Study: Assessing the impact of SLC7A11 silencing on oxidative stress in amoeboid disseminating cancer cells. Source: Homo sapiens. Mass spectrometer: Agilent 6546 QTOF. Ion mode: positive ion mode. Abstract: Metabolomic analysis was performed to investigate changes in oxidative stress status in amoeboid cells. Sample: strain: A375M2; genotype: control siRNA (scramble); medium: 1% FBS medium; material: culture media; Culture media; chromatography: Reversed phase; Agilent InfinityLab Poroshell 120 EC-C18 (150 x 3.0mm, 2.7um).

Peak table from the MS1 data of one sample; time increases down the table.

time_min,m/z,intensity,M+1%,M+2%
7.53,343.091,1.4e4,-,-
7.53,360.124,1.1e4,-,-
7.53,266.071,8.8e3,-,-
7.53,569.159,6.7e3,-,-
7.54,144.046,3.3e4,-,-
7.54,235.073,2.4e4,-,-
7.54,113.028,2.0e4,-,-
7.54,486.239,1.7e4,-,-
7.54,218.080,1.6e4,-,-
7.54,112.020,8.9e3,-,-
7.54,358.195,6.9e3,-,-
7.54,136.061,6.8e3,-,-
7.56,160.041,2.3e4,-,-
7.56,783.158,2.2e4,58,-
7.56,920.170,1.3e4,-,-
7.56,112.075,1.2e4,-,-
7.56,128.077,1.0e4,-,-
7.56,129.073,9.5e3,-,-
7.56,130.031,8.3e3,-,-
7.56,328.077,7.0e3,-,-
7.58,160.021,3.3e4,-,-
7.58,684.184,3.2e4,34,17
7.58,260.088,3.1e4,-,-
7.58,289.087,2.6e4,-,-
7.58,131.037,2.1e4,-,-
7.58,202.081,1.7e4,-,-
7.58,262.040,1.5e4,-,-
7.58,289.070,1.4e4,-,-
7.58,1525.355,1.3e4,57,39
7.58,214.072,1.2e4,-,-
7.58,114.000,1.2e4,-,-
7.58,129.994,1.2e4,-,-
7.58,1663.371,1.1e4,-,-
7.58,262.075,1.1e4,-,-
7.58,261.073,1.0e4,-,-
7.58,160.030,8.8e3,-,-
7.58,225.121,8.8e3,-,-
7.58,170.026,8.3e3,-,-
7.58,118.016,8.1e3,-,-
7.58,243.132,7.4e3,-,-
7.58,1511.390,7.0e3,-,-
7.58,244.029,6.4e3,-,-
7.59,434.123,4.1e4,23,-
7.59,276.142,3.5e4,-,-
7.59,247.127,2.7e4,-,-
7.59,148.063,2.1e4,-,-
7.59,279.567,1.8e4,25,-
7.59,1509.389,1.8e4,-,-
7.59,145.052,1.7e4,-,-
7.59,118.085,1.5e4,-,-
7.59,184.095,1.0e4,-,-
7.59,112.049,7.6e3,-,-
7.59,1508.381,6.0e3,-,-
7.61,156.064,4.5e4,8,-
7.61,384.091,3.8e4,-,-
7.61,247.053,3.0e4,20,-
7.61,1487.910,2.1e4,74,24
7.61,165.025,2.1e4,-,-
7.61,556.130,1.9e4,32,-
7.61,364.095,1.9e4,27,-
7.61,333.590,1.5e4,43,-
7.61,1486.408,1.2e4,-,-
7.61,489.119,1.2e4,-,-
7.61,614.166,1.1e4,-,-
7.61,478.095,1.0e4,-,-
7.61,101.055,9.7e3,-,-
7.61,278.069,9.3e3,-,-
7.61,114.036,9.0e3,-,-
7.61,356.088,8.7e3,-,-
7.61,185.037,8.7e3,-,-
7.61,310.588,8.3e3,-,-
7.61,321.058,7.1e3,-,-
7.61,154.060,7.0e3,-,-
7.61,342.056,7.0e3,-,-
7.61,240.018,6.6e3,-,-
7.61,302.570,6.0e3,-,-
7.63,102.054,3.7e4,-,-
7.63,270.056,3.0e4,23,-
7.63,741.204,2.8e4,48,-
7.63,473.094,2.8e4,22,-
7.63,301.571,2.3e4,-,-
7.63,509.137,2.2e4,23,-
7.63,134.048,2.1e4,-,-
7.63,309.077,1.8e4,-,-
7.63,140.015,1.7e4,-,-
7.63,906.260,1.5e4,48,-
7.63,131.992,1.0e4,-,-
7.63,372.107,1.0e4,-,-
7.63,292.050,9.3e3,-,-
7.63,214.022,9.0e3,-,-
7.63,324.116,8.4e3,-,-
7.63,360.075,8.0e3,-,-
7.63,1664.373,8.0e3,-,-
7.63,502.203,7.9e3,-,-
7.63,1575.388,7.2e3,99,-
7.63,638.179,6.9e3,-,-
7.63,212.007,6.8e3,-,-
7.63,293.059,6.5e3,-,-
7.63,349.605,5.9e3,-,-
7.64,133.052,2.4e4,-,-
